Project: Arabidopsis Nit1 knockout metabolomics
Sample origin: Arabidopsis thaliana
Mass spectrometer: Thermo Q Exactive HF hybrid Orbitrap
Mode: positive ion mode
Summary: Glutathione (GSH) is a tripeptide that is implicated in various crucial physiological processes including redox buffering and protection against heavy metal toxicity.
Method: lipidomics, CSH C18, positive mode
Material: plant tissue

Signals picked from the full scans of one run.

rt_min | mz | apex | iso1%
4.68 | 821.5894 | 2.4e6 | -
4.68 | 179.1387 | 1.1e6 | -
4.68 | 536.5060 | 9.6e5 | -
4.68 | 767.5618 | 9.3e5 | -
4.68 | 815.5076 | 8.7e5 | -
4.68 | 186.1353 | 8.6e5 | -
4.69 | 743.4852 | 2.1e6 | -
4.69 | 919.5596 | 1.1e6 | 62
4.69 | 429.3732 | 1.1e6 | -
4.69 | 695.6131 | 1.0e6 | 69
4.69 | 781.5587 | 6.9e5 | -
4.69 | 179.1434 | 6.4e5 | -
4.70 | 160.0230 | 8.2e5 | -
4.71 | 698.5005 | 4.8e6 | 47
4.71 | 736.4911 | 2.1e6 | 45
4.71 | 874.6403 | 5.6e5 | -
4.71 | 178.6236 | 4.5e6 | -
4.71 | 573.4876 | 3.0e6 | 47
4.71 | 178.6287 | 2.9e6 | -
4.71 | 178.8743 | 2.0e6 | -
4.71 | 178.8794 | 1.3e6 | -
4.71 | 769.4977 | 1.1e6 | -
4.71 | 864.6198 | 1.1e6 | 51
4.71 | 920.6314 | 6.1e5 | -
4.73 | 217.0891 | 1.1e6 | -
4.74 | 748.5212 | 5.3e6 | 29
4.74 | 214.1012 | 1.1e6 | -
4.74 | 478.4626 | 8.5e5 | 23
4.75 | 984.6638 | 4.9e6 | 65
4.75 | 185.1274 | 3.6e6 | -
4.75 | 754.5389 | 2.8e6 | 50
4.75 | 185.1328 | 2.4e6 | -
4.75 | 185.3782 | 1.7e6 | -
4.75 | 185.3835 | 1.1e6 | -
4.75 | 741.4490 | 1.1e6 | -
4.76 | 569.4362 | 2.9e6 | -
4.76 | 599.5032 | 2.0e6 | 50
4.76 | 570.4400 | 1.8e6 | 13
4.76 | 706.5387 | 1.4e6 | 52
4.76 | 860.6039 | 1.1e6 | 50
4.76 | 907.5598 | 6.7e5 | -
4.76 | 854.5760 | 1.6e6 | 46
4.76 | 837.5495 | 8.2e5 | -
4.76 | 826.5963 | 5.8e5 | -
4.77 | 578.5208 | 1.1e6 | -
4.78 | 989.6184 | 1.2e6 | 63
4.78 | 762.5047 | 3.9e6 | 45
4.78 | 641.5147 | 1.7e6 | 38
4.78 | 838.5570 | 1.1e6 | 69
4.78 | 350.2547 | 5.9e5 | -
4.78 | 543.4933 | 5.6e5 | 53
4.79 | 903.5644 | 2.5e6 | 70
4.79 | 923.5163 | 2.2e6 | 81
4.79 | 760.5947 | 2.2e6 | 48
4.79 | 366.2644 | 1.3e6 | 19
4.79 | 937.5877 | 1.0e6 | 48
4.79 | 156.1134 | 9.8e5 | -
4.79 | 300.1450 | 9.4e5 | -
4.79 | 887.5714 | 7.8e5 | 55
4.79 | 478.3899 | 6.2e5 | -
4.80 | 187.0619 | 7.4e5 | -
4.81 | 773.5185 | 2.2e6 | 48
4.81 | 909.5393 | 1.8e6 | 90
4.81 | 799.5340 | 1.8e6 | 49
4.81 | 236.1679 | 1.7e6 | 6
4.81 | 892.6078 | 1.1e6 | 51
4.81 | 688.4923 | 1.0e6 | 47
4.81 | 324.2174 | 3.9e6 | 20
4.81 | 392.2881 | 1.9e6 | -
4.81 | 436.3427 | 1.1e6 | -
4.81 | 395.3676 | 1.1e6 | -
4.81 | 695.4637 | 7.6e5 | -
4.81 | 603.5006 | 7.6e5 | -
4.81 | 797.5195 | 7.0e5 | -
4.81 | 712.4930 | 6.2e5 | 46
4.82 | 905.5078 | 4.3e6 | 71
4.82 | 722.5557 | 2.5e6 | 53
4.82 | 301.1412 | 1.5e6 | 18
4.82 | 603.5354 | 8.1e5 | 46
4.82 | 880.5929 | 5.9e5 | -
4.83 | 864.5884 | 2.8e6 | 51
4.83 | 131.1626 | 1.7e6 | -
4.83 | 883.5384 | 1.0e6 | 53
4.83 | 724.4896 | 7.4e5 | 45
4.84 | 411.3628 | 3.4e6 | 34
4.84 | 749.5183 | 1.2e6 | 46
4.84 | 200.0741 | 6.3e5 | -
4.86 | 723.5189 | 5.5e6 | 39
4.86 | 745.5006 | 4.1e6 | 43
4.86 | 908.6320 | 1.7e6 | 55
4.86 | 159.0306 | 6.8e5 | -
4.86 | 205.0863 | 5.5e6 | -
4.86 | 766.5385 | 3.8e6 | 43
4.86 | 792.5551 | 2.0e6 | 44
4.86 | 913.5878 | 1.7e6 | 49
4.86 | 192.6392 | 8.1e5 | -
4.86 | 281.1654 | 7.0e5 | -
4.87 | 613.2666 | 3.7e6 | 38
4.87 | 141.0006 | 3.5e6 | -
4.87 | 695.6139 | 1.3e6 | 64
4.87 | 214.1021 | 1.2e6 | -
4.87 | 214.0994 | 9.4e5 | -
4.87 | 216.0952 | 7.9e5 | -
4.89 | 891.5644 | 3.9e6 | 66
4.89 | 604.4950 | 2.8e6 | 25
4.89 | 425.8019 | 2.3e6 | 57
4.89 | 368.2351 | 2.3e6 | 19
4.89 | 424.2978 | 1.9e6 | 23
4.89 | 416.3652 | 1.3e6 | 35
4.89 | 817.6546 | 9.9e5 | -
4.89 | 183.1354 | 9.2e5 | -
4.89 | 869.5434 | 8.2e5 | -
4.89 | 818.5685 | 7.4e5 | 54
4.89 | 829.6905 | 5.9e5 | -
4.89 | 183.1406 | 5.8e5 | -
4.89 | 880.5925 | 5.2e6 | 45
4.89 | 863.5659 | 2.6e6 | 50
4.89 | 885.5484 | 1.4e6 | 47
4.90 | 206.0896 | 7.9e5 | -
4.91 | 771.5155 | 5.7e6 | 47
4.91 | 794.5918 | 3.2e6 | 45
4.91 | 786.5737 | 1.8e6 | 51
4.91 | 765.6193 | 1.7e6 | 61
4.91 | 816.6514 | 1.6e6 | -
4.91 | 800.6561 | 1.0e6 | 62
4.91 | 828.6879 | 6.9e5 | -
4.91 | 785.5539 | 6.3e5 | -
4.91 | 188.0550 | 5.6e5 | -
4.92 | 744.5639 | 5.4e6 | 46
4.92 | 808.5941 | 4.9e6 | 48
4.92 | 747.6088 | 4.0e6 | 54
4.92 | 808.5494 | 2.6e6 | -
4.92 | 404.7784 | 2.5e6 | 51
4.92 | 728.5244 | 1.7e6 | -
4.92 | 903.5643 | 1.4e6 | 57
4.92 | 813.5500 | 1.0e6 | 58
4.92 | 775.5342 | 9.1e5 | 47
4.92 | 972.6636 | 8.0e5 | 59
4.92 | 572.5255 | 8.0e5 | 34
4.92 | 629.5153 | 5.9e5 | -
4.94 | 769.5654 | 1.8e6 | 80
4.94 | 563.5036 | 1.7e6 | 54
4.94 | 759.2037 | 6.6e5 | -
4.95 | 752.5460 | 1.5e6 | -
4.95 | 214.0778 | 1.2e6 | -
4.96 | 759.9607 | 1.1e6 | -
4.97 | 190.1404 | 2.9e6 | -
4.97 | 304.2108 | 1.9e6 | -
4.97 | 190.1459 | 1.8e6 | -
4.97 | 747.4538 | 1.2e6 | -
4.98 | 311.2586 | 1.8e6 | -
4.98 | 125.0000 | 7.2e5 | -
4.98 | 184.0736 | 4.1e6 | -
4.99 | 593.5150 | 2.5e6 | 50
4.99 | 233.6576 | 1.4e6 | -
4.99 | 263.2373 | 1.3e6 | -
4.99 | 233.6646 | 7.5e5 | -
5.00 | 339.2899 | 1.7e6 | -
5.00 | 233.9087 | 8.4e5 | -
5.00 | 215.0881 | 8.0e5 | -
5.01 | 719.5917 | 1.6e6 | -
5.01 | 309.2428 | 1.5e6 | -
5.01 | 765.6188 | 1.2e6 | -
5.01 | 800.6555 | 1.4e6 | 76
5.01 | 191.1068 | 6.8e5 | -
5.02 | 790.5511 | 9.1e5 | -
5.02 | 900.6344 | 7.7e5 | -
5.03 | 806.5682 | 5.4e6 | 50
5.03 | 923.5190 | 1.7e6 | -
5.03 | 747.6088 | 1.7e6 | 49
5.03 | 608.5261 | 1.0e6 | -
5.03 | 405.2799 | 6.8e5 | -
5.03 | 766.6225 | 6.0e5 | -
5.03 | 335.2584 | 5.6e6 | 27
5.03 | 573.4882 | 5.5e6 | 40
5.03 | 536.1660 | 4.8e6 | 38
5.03 | 196.1487 | 4.4e6 | 14
5.03 | 960.6629 | 3.6e6 | 57
5.03 | 196.3937 | 3.2e6 | -
5.03 | 192.6412 | 2.5e6 | -
5.03 | 196.3995 | 2.1e6 | -
5.03 | 753.5526 | 2.0e6 | -
5.03 | 192.6468 | 1.6e6 | -
5.03 | 192.8920 | 1.3e6 | -
5.03 | 192.8975 | 9.1e5 | -
5.03 | 939.5130 | 8.9e5 | 93
5.03 | 755.5438 | 8.6e5 | -
5.03 | 791.5071 | 7.4e5 | 78
5.04 | 383.3677 | 1.1e6 | -
5.05 | 796.5078 | 8.6e5 | -
5.05 | 720.5551 | 6.9e5 | 30
5.05 | 840.6129 | 6.8e5 | 49
5.05 | 692.5151 | 6.1e5 | -
5.06 | 799.6061 | 4.0e6 | 19
5.06 | 754.5382 | 1.3e6 | -
5.06 | 219.0478 | 8.1e5 | -
5.07 | 444.4206 | 1.8e6 | 37
5.07 | 216.0951 | 8.7e5 | -
5.07 | 199.3959 | 5.8e5 | -
5.07 | 909.5388 | 2.7e6 | 67
